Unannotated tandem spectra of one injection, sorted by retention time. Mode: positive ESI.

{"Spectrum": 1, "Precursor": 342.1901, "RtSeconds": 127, "peaks": [[342.187, 100], [160.075, 51], [323.176, 45], [105.034, 45], [295.146, 34], [198.093, 32], [188.073, 32], [226.121, 28], [224.105, 28], [70.065, 26], [210.091, 26], [253.130, 25], [172.078, 25], [186.090, 23], [136.076, 21], [161.077, 20], [227.126, 19], [86.096, 19], [163.077, 19], [283.061, 18], [305.164, 17], [106.064, 17]]}

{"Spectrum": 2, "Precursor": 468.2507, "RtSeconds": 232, "peaks": [[344.173, 100], [345.177, 25], [343.167, 18], [285.160, 16], [468.252, 10], [180.105, 6], [346.180, 4], [156.076, 4], [466.183, 3], [299.175, 3], [271.148, 3], [347.176, 3], [110.072, 3], [243.066, 3], [466.289, 3], [120.078, 3], [424.189, 3], [284.148, 3], [466.256, 2], [95.085, 2], [209.078, 2], [216.065, 2]]}

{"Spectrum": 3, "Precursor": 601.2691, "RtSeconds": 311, "peaks": [[299.139, 100], [300.142, 34], [195.089, 19], [301.154, 15], [285.125, 13], [303.136, 12], [197.077, 11], [289.155, 10], [477.219, 10], [476.215, 10], [397.269, 9], [137.057, 8], [123.080, 8], [97.065, 7], [123.038, 6], [209.077, 6], [313.117, 6], [271.118, 6], [295.110, 5], [432.247, 5], [145.047, 5], [251.129, 5]]}

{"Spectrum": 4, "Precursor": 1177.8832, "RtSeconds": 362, "peaks": [[357.279, 100], [358.283, 26], [375.290, 17], [785.592, 11], [786.595, 6], [339.269, 5], [376.294, 5], [359.286, 3], [373.273, 3], [767.582, 2], [393.301, 2], [787.600, 2], [355.264, 2], [340.272, 1], [768.585, 1], [783.577, 1]]}

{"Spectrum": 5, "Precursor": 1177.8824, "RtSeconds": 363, "peaks": [[357.279, 100], [358.282, 24], [375.290, 15], [785.592, 9], [786.594, 5], [376.292, 5], [373.272, 4], [339.269, 4], [359.284, 4], [767.580, 3], [355.263, 2], [787.598, 2], [783.576, 2], [393.301, 1], [374.279, 1], [340.273, 1], [784.580, 1], [356.266, 1]]}

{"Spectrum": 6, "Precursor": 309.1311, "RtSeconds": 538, "peaks": [[123.079, 100], [97.065, 84], [307.152, 73], [309.135, 73], [123.043, 58], [72.081, 50], [60.046, 50], [179.070, 47], [256.257, 45], [109.101, 45], [237.108, 44], [307.223, 38], [218.869, 34], [79.054, 32], [121.101, 32], [223.096, 31], [235.124, 31], [233.084, 30], [93.071, 30]]}

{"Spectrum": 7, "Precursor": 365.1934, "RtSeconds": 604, "peaks": [[193.085, 100], [121.063, 90], [365.196, 85], [237.112, 85], [123.042, 76], [123.080, 60], [179.071, 57], [235.132, 55], [181.081, 52], [191.068, 49], [284.296, 44], [251.123, 43], [125.094, 43], [149.094, 42], [109.099, 42], [277.141, 42], [139.112, 40], [163.074, 38], [179.103, 38], [305.174, 38], [85.102, 37], [195.099, 36]]}

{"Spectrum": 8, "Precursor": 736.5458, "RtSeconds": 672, "peaks": [[74.097, 100], [123.042, 18], [181.085, 15], [197.079, 12], [195.099, 12], [255.122, 9], [325.161, 8], [251.126, 8], [387.196, 8], [399.201, 8], [137.058, 7], [75.100, 7], [253.106, 7], [209.079, 7], [295.153, 7], [313.166, 7], [221.118, 6], [329.159, 6], [271.111, 6], [237.110, 6], [267.121, 6], [343.174, 6]]}

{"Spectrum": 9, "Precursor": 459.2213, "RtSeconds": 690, "peaks": [[123.042, 100], [255.120, 59], [137.057, 58], [181.084, 53], [269.138, 39], [197.080, 38], [209.082, 33], [183.063, 31], [74.097, 29], [195.100, 24], [237.113, 19], [165.052, 19], [329.157, 18], [121.064, 18], [179.070, 16], [193.086, 16], [253.145, 15], [239.093, 15], [211.093, 14], [138.063, 14], [459.222, 13], [330.157, 13]]}

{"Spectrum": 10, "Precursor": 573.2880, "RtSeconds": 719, "peaks": [[123.041, 100], [181.085, 58], [329.157, 56], [237.110, 52], [195.099, 50], [197.077, 46], [137.058, 45], [255.120, 35], [311.148, 32], [295.153, 30], [183.065, 30], [313.162, 29], [253.143, 28], [121.064, 27], [573.283, 26], [223.094, 26], [211.094, 26], [209.080, 24], [251.126, 23], [327.140, 22], [571.283, 22], [571.312, 22]]}

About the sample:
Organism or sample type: Homo sapiens
Acquired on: maXis
Study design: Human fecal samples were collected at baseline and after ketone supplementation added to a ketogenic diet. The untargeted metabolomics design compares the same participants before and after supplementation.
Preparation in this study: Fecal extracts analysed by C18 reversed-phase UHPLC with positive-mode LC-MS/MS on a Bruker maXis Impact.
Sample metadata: treatment: ketone supplementation with ketogenic diet; method: C18 RP-UHPLC, positive mode, Bruker maXis Impact; time: post supplementation; material: feces
Data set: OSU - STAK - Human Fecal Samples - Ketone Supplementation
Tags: fecal, ketone, human
Accession: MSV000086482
